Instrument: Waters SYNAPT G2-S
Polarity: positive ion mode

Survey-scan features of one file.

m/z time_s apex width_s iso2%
104.064 486 3.3e3 19 -
273.110 486 1.8e3 8 -
271.116 488 2.0e3 13 -
258.150 488 9.4e2 26 -
269.137 488 9.3e2 17 -
177.123 492 5.2e3 9 -
359.174 492 9.4e2 19 -
191.140 492 9.4e2 15 -
255.120 495 7.6e3 11 -
309.230 495 4.8e3 11 -
331.213 497 3.4e4 9 -
229.140 497 5.6e3 11 -
347.186 497 3.5e3 9 -
179.103 497 2.5e3 11 -
117.085 497 1.2e3 11 -
175.129 497 9.7e2 11 -
161.055 499 1.2e3 10 -
162.087 499 9.9e2 13 -
329.197 501 8.4e3 11 -
171.145 501 2.7e3 13 -
161.092 503 6.9e3 11 -
133.059 503 3.0e3 11 -
233.077 505 4.3e4 9 -
149.055 505 4.0e4 9 -
105.027 505 7.1e3 9 -
118.060 505 2.4e3 9 -
271.152 508 1.4e3 9 -
163.071 508 1.2e3 19 -
227.035 508 1.2e3 13 -
211.062 510 2.7e3 9 -
195.095 510 1.3e3 9 -
215.108 510 1.2e3 13 -
109.095 510 1.0e3 11 -
183.040 512 1.3e3 6 -
277.106 514 5.5e3 8 -
213.108 514 2.7e3 13 -
199.129 514 2.2e3 8 -
232.988 516 2.2e4 11 -
234.986 516 1.4e4 11 -
170.993 516 7.5e3 11 -
301.164 516 4.0e3 9 -
108.999 516 3.3e3 11 -
236.983 516 2.0e3 11 -
135.015 516 1.6e3 9 -
256.969 516 1.0e3 9 -
76.999 518 6.0e3 51 -
127.026 518 1.9e3 32 -
198.059 518 1.7e3 45 -
174.009 518 1.6e3 51 -
265.141 518 1.4e3 13 -
139.033 525 1.8e3 36 -
389.259 527 5.5e3 9 -
235.045 527 3.3e3 64 -
367.275 527 2.7e3 11 -
167.015 527 1.8e3 30 -
207.065 527 1.8e3 36 -
237.075 527 1.2e3 36 -
269.103 527 9.3e2 32 -
315.181 529 4.1e4 9 -
331.156 529 3.7e3 13 -
371.192 529 2.8e3 28 -
101.053 529 2.4e3 11 -
329.160 529 1.7e3 11 -
293.198 529 1.4e3 11 -
251.091 529 1.2e3 22 -
340.167 529 9.4e2 17 -
239.090 533 3.1e3 47 -
339.164 533 2.1e3 28 -
446.114 533 1.9e3 30 -
195.026 533 1.1e3 34 -
327.020 533 9.6e2 24 -
357.176 535 1.0e4 30 15
161.074 535 2.1e3 42 -
201.108 535 1.5e3 6 -
121.041 535 1.3e3 28 -
118.025 537 3.6e3 38 -
281.053 537 2.5e3 34 -
179.085 537 1.9e3 40 -
152.999 537 1.3e3 42 -
387.242 537 9.9e2 13 -
319.009 537 9.4e2 8 -
137.036 539 5.2e4 40 -
178.064 539 6.0e3 40 -
251.018 539 5.8e3 24 -
151.053 539 4.1e3 42 -
173.160 539 3.3e3 9 -
91.015 539 2.8e3 51 -
252.024 539 2.6e3 34 -
239.123 539 1.4e3 10 -
255.087 539 1.2e3 15 -
313.165 540 1.1e4 9 -
329.141 540 1.3e3 7 -
280.097 546 1.0e3 110 -
329.198 549 1.1e3 12 -
225.107 551 1.5e3 10 -
209.151 551 9.9e2 10 -
270.964 553 2.3e4 9 -
268.967 553 2.2e4 9 -
272.961 553 6.2e3 9 -
206.971 553 4.7e3 9 -
